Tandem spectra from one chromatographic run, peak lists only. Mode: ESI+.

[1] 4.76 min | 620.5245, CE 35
89.060 = 96, 121.065 = 52, 133.086 = 69, 151.937 = 40
178.916 = 38, 227.201 = 58, 233.190 = 73, 277.217 = 70
320.870 = 44, 442.773 = 43, 468.684 = 44, 491.286 = 44
602.488 = 75, 603.413 = 100

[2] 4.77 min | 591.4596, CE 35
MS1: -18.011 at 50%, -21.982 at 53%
95.085 = 6, 309.204 = 8, 335.219 = 7, 403.133 = 6
480.313 = 7, 531.346 = 9, 556.208 = 7, 591.459 = 100

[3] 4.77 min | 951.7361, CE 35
98.949 = 52, 109.921 = 56, 126.158 = 61, 133.086 = 65
166.015 = 89, 182.786 = 79, 273.239 = 97, 376.080 = 85
688.496 = 100, 779.774 = 97

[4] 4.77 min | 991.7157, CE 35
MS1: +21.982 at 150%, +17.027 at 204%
112.075 = 17, 118.984 = 15, 192.928 = 21, 225.002 = 21
275.948 = 23, 352.896 = 27, 558.325 = 100, 842.900 = 22
991.727 = 36

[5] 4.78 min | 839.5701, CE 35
271.301 = 2, 480.058 = 2, 485.942 = 3, 576.513 = 3
589.204 = 3, 777.428 = 3, 778.757 = 3, 839.570 = 100

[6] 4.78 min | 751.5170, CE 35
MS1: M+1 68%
86.096 = 3, 101.066 = 1, 108.962 = 1, 128.953 = 1
156.095 = 1, 191.189 = 1, 245.186 = 3, 246.189 = 2
253.715 = 1, 280.320 = 1, 309.743 = 1, 341.249 = 1
366.654 = 1, 462.414 = 3, 490.409 = 2, 534.860 = 1
598.212 = 1, 621.504 = 2, 681.011 = 1, 691.450 = 3
734.589 = 2, 751.519 = 100

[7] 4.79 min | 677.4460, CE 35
97.880 = 5, 119.031 = 5, 152.173 = 4, 167.882 = 5
259.780 = 5, 321.135 = 6, 396.160 = 6, 407.448 = 5
471.365 = 6, 492.652 = 5, 677.443 = 100

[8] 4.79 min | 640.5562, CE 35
89.059 = 98, 133.086 = 100, 177.112 = 62, 384.135 = 45
623.510 = 66

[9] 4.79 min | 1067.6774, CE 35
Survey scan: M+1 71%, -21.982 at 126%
111.935 = 1, 122.854 = 1, 135.990 = 1, 161.876 = 1
185.936 = 1, 230.745 = 1, 272.760 = 1, 349.946 = 2
474.266 = 2, 604.279 = 2, 660.468 = 2, 674.486 = 4
807.524 = 2, 821.540 = 4, 874.602 = 4, 902.592 = 2
920.606 = 13, 1049.666 = 2, 1067.674 = 100

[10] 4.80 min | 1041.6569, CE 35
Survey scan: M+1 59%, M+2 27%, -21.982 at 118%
223.242 = 1, 227.776 = 1, 598.283 = 1, 604.272 = 1
634.460 = 1, 648.470 = 2, 694.479 = 1, 696.435 = 2
735.511 = 1, 745.357 = 1, 749.522 = 2, 751.494 = 1
781.506 = 2, 791.325 = 1, 795.524 = 3, 797.500 = 2
804.562 = 1, 843.504 = 3, 848.584 = 3, 857.510 = 1
894.591 = 11, 910.582 = 4, 921.683 = 1, 956.586 = 6
970.600 = 1, 1013.294 = 1, 1023.655 = 1, 1041.652 = 100

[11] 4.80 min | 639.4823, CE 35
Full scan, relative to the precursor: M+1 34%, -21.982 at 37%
89.060 = 1, 147.363 = 1, 173.462 = 3, 639.481 = 100

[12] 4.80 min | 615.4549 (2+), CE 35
155.070 = 7, 173.464 = 9, 195.099 = 3, 335.219 = 8
335.342 = 8, 337.236 = 2, 373.384 = 4, 383.333 = 5
384.335 = 12, 391.394 = 14, 409.405 = 15, 617.341 = 2
617.416 = 7, 617.474 = 100, 617.598 = 19

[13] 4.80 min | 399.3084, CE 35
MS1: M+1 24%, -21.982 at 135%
67.954 = 1, 90.100 = 2, 100.866 = 1, 170.081 = 1
222.064 = 1, 224.966 = 1, 289.217 = 2, 296.295 = 3
399.308 = 100

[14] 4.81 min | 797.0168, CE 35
89.060 = 4, 89.095 = 2, 109.063 = 3, 112.100 = 3
120.868 = 3, 132.151 = 3, 166.017 = 4, 169.096 = 4
189.789 = 4, 198.153 = 4, 199.780 = 4, 227.200 = 7
257.091 = 5, 326.757 = 5, 701.529 = 6, 727.458 = 5
797.016 = 100

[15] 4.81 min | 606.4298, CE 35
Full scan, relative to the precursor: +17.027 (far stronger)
89.060 = 5, 98.030 = 4, 133.086 = 4, 405.835 = 4
486.501 = 8, 506.453 = 4, 583.714 = 4, 606.426 = 100

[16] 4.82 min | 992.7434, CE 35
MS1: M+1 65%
107.027 = 49, 134.003 = 58, 194.092 = 75, 279.868 = 77
282.729 = 83, 321.721 = 81, 338.679 = 88, 418.681 = 87
599.777 = 85, 629.832 = 75, 674.700 = 94, 961.557 = 100

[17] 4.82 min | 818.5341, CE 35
89.060 = 2, 129.880 = 3, 223.756 = 4, 238.265 = 5
241.216 = 4, 407.477 = 4, 464.234 = 4, 681.879 = 5
758.187 = 4, 802.897 = 5, 818.528 = 100

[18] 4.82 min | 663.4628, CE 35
87.968 = 1, 216.880 = 1, 327.079 = 2, 327.331 = 1
353.296 = 1, 383.143 = 2, 439.205 = 3, 456.906 = 1
495.268 = 6, 531.686 = 1, 541.630 = 1, 551.330 = 2
607.393 = 4, 617.109 = 1, 663.468 = 100

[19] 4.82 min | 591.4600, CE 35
101.081 = 9, 160.805 = 10, 335.245 = 10, 374.352 = 10
438.414 = 10, 576.099 = 11, 591.458 = 100

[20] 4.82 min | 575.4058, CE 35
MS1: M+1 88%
515.326 = 1, 515.371 = 43, 557.456 = 2, 575.413 = 100

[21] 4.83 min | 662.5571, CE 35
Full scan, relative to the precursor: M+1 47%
106.088 = 43, 155.070 = 100, 342.744 = 49, 576.064 = 49

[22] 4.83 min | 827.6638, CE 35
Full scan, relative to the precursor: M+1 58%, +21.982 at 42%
125.000 = 8, 184.073 = 100, 302.082 = 2, 323.074 = 2
323.775 = 2, 346.743 = 2, 590.434 = 3, 691.451 = 5
759.439 = 4, 779.671 = 2, 809.654 = 8

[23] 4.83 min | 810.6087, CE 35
89.060 = 42, 120.834 = 74, 144.852 = 76, 157.072 = 69
169.157 = 67, 172.932 = 89, 189.820 = 83, 249.898 = 86
302.036 = 97, 405.372 = 92, 407.342 = 93, 609.701 = 95
616.659 = 100

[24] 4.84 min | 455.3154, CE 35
79.993 = 42, 89.059 = 43, 97.941 = 40, 133.086 = 44
141.935 = 50, 150.044 = 44, 212.811 = 48, 295.755 = 54
402.869 = 50, 455.310 = 100

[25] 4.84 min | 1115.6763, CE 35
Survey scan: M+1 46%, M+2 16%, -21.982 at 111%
105.129 = 1, 114.107 = 1, 123.967 = 3, 144.185 = 1
161.968 = 1, 187.223 = 1, 202.840 = 1, 241.986 = 1
471.221 = 1, 561.398 = 1, 607.409 = 2, 618.291 = 3
653.756 = 2, 708.470 = 6, 754.474 = 2, 793.522 = 2
809.517 = 2, 855.523 = 5, 922.602 = 5, 968.607 = 10
1071.657 = 2, 1115.676 = 100

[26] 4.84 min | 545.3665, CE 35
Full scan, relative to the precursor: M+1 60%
89.901 = 3, 91.933 = 3, 100.913 = 3, 165.866 = 3
214.071 = 3, 487.363 = 3, 535.250 = 3, 545.365 = 100

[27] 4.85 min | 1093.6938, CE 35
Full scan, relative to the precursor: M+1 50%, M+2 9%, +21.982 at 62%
120.080 = 47, 172.075 = 6, 176.199 = 4, 188.144 = 5
207.113 = 11, 231.113 = 4, 268.130 = 4, 274.119 = 5
300.134 = 6, 307.363 = 4, 316.778 = 4, 318.145 = 10
321.067 = 4, 403.235 = 6, 431.229 = 10, 447.202 = 4
465.214 = 5, 470.401 = 6, 483.222 = 8, 488.141 = 5
568.313 = 7, 578.297 = 35, 582.290 = 7, 596.307 = 100
797.523 = 5, 959.622 = 8, 1047.181 = 7, 1093.688 = 13

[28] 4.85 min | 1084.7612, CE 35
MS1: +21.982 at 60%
120.081 = 39, 131.094 = 28, 134.895 = 30, 293.038 = 49
338.355 = 41, 355.301 = 45, 415.135 = 44, 582.289 = 48
583.297 = 48, 643.386 = 72, 644.384 = 73, 661.392 = 100
681.005 = 48, 734.290 = 44, 898.143 = 47, 924.757 = 39
926.913 = 54

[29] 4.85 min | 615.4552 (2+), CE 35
133.086 = 3, 155.070 = 7, 173.460 = 40, 195.099 = 4
201.844 = 4, 207.974 = 4, 221.292 = 3, 227.155 = 3
233.077 = 4, 233.108 = 3, 291.924 = 3, 335.220 = 11
335.342 = 13, 373.383 = 5, 376.895 = 5, 383.331 = 15
384.335 = 46, 391.394 = 11, 409.404 = 14, 477.171 = 4
556.745 = 4, 557.410 = 5, 617.414 = 20, 617.472 = 100
617.598 = 50, 621.231 = 5, 707.095 = 4, 740.286 = 4

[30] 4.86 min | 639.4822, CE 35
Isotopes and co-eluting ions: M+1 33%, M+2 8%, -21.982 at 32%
89.059 = 1, 132.053 = 1, 154.868 = 1, 157.799 = 1
236.254 = 1, 264.868 = 1, 389.407 = 1, 402.949 = 1
426.510 = 1, 472.883 = 1, 534.493 = 1, 537.861 = 1
639.480 = 100

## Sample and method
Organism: Homo sapiens
Mass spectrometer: Obitrap ID-X Tribrid
This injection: decomposition stage: Skeletonised; method: reversed-phase C18, positive ESI, lipidomics; clinical group: deceased body donor; material: tibial bone; time: 834 days post-mortem
Title: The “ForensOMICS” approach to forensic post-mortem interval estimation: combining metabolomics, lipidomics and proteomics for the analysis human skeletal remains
